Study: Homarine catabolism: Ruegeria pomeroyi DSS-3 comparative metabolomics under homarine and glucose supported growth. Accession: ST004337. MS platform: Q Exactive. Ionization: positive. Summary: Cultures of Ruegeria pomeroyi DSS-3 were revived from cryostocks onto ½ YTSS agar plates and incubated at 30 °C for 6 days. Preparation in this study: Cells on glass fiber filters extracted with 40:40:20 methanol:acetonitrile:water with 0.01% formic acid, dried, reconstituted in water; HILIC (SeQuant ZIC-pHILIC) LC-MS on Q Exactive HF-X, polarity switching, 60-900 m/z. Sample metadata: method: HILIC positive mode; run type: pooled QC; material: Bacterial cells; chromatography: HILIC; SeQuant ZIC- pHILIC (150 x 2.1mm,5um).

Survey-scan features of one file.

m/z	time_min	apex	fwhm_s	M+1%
142.123	6.55	1.9e4	48	-
154.086	6.62	1.7e4	45	-
139.050	6.64	2.2e4	20	-
133.063	6.64	1.9e4	9	-
88.051	6.67	2.9e4	18	-
138.091	6.68	6.3e4	2	-
138.049	6.73	2.4e4	14	-
141.066	6.78	2.0e4	21	-
159.028	6.81	7.5e4	21	-
95.024	6.82	1.0e5	20	6
130.050	6.88	6.5e4	22	-
172.169	6.90	2.3e4	33	-
148.097	6.91	1.2e5	18	-
106.087	6.91	9.2e4	126	-
225.207	6.91	7.9e4	101	-
153.074	6.92	2.3e4	54	-
84.045	6.94	4.3e4	21	-
116.071	6.95	4.8e4	24	-
139.050	6.95	2.4e4	7	-
86.136	6.96	1.1e5	4	-
72.081	6.97	6.7e4	22	-
145.049	6.99	2.5e4	12	-
120.066	6.99	1.8e4	29	-
147.080	7.00	2.7e4	50	-
86.097	7.03	7.7e4	7	-
101.071	7.03	1.3e5	1	-
199.127	7.03	8.8e4	1	-
126.103	7.03	8.5e4	1	-
609.322	7.03	7.6e4	1	-
103.087	7.03	7.1e4	1	-
268.104	7.03	6.8e4	1	-
124.087	7.03	5.3e4	7	-
127.087	7.03	4.9e4	1	-
117.102	7.03	4.6e4	2	-
85.077	7.03	4.6e4	1	-
113.108	7.03	4.3e4	1	-
113.071	7.03	4.2e4	2	-
109.076	7.03	3.9e4	1	-
97.084	7.03	3.9e4	1	-
129.102	7.03	3.6e4	2	-
138.055	7.03	3.6e4	1	-
140.082	7.03	3.5e4	1	-
114.066	7.03	3.5e4	1	-
117.066	7.03	3.4e4	1	-
69.045	7.03	3.3e4	3	-
89.071	7.03	3.1e4	39	-
320.170	7.03	2.7e4	1	-
115.087	7.03	2.4e4	2	-
101.108	7.03	2.3e4	2	-
145.097	7.03	2.2e4	1	-
73.077	7.03	2.2e4	1	-
99.092	7.03	2.2e4	2	-
100.051	7.03	1.8e4	2	-
120.078	7.07	2.5e4	8	-
193.095	7.07	3.2e4	63	-
139.050	7.07	2.0e4	1	-
86.097	7.10	1.2e5	6	10
139.050	7.10	1.9e4	2	-
142.086	7.13	1.8e4	22	-
120.078	7.13	2.7e4	4	-
133.105	7.14	3.5e4	13	-
120.078	7.15	3.2e4	2	-
188.032	7.16	2.6e4	26	-
85.077	7.16	2.4e4	1	-
166.083	7.17	2.9e4	21	-
120.078	7.19	3.6e4	13	-
60.058	7.20	4.1e4	17	-
107.072	7.21	8.0e4	2	-
139.091	7.22	2.6e4	22	-
152.101	7.22	8.9e4	26	-
151.094	7.22	3.5e4	19	-
107.072	7.23	1.2e5	1	-
85.337	7.24	2.1e4	2	-
118.052	7.25	8.5e4	2	-
136.021	7.25	2.1e4	21	-
172.976	7.25	6.0e4	11	-
85.091	7.25	1.9e4	5	-
139.094	7.26	2.0e4	27	-
198.125	7.26	1.0e5	23	-
119.071	7.26	4.8e4	22	-
137.054	7.26	4.7e4	9	-
137.082	7.26	4.7e4	19	-
276.107	7.26	3.2e4	6	-
400.887	7.26	2.7e4	15	-
187.144	7.26	1.9e4	7	-
67.119	7.27	4.1e4	13	-
138.046	7.27	3.7e4	4	-
294.118	7.27	3.0e4	9	-
198.129	7.27	2.7e4	2	-
85.059	7.27	1.8e4	3	-
231.054	7.27	5.2e4	12	-
152.071	7.27	5.0e4	15	-
133.032	7.27	3.3e4	9	-
90.046	7.28	4.7e4	10	-
102.055	7.28	4.5e4	12	-
352.259	7.28	1.8e4	4	-
150.058	7.28	1.1e5	11	-
222.112	7.28	1.9e4	5	-
168.065	7.28	1.8e4	16	-
316.100	7.28	5.3e4	9	-
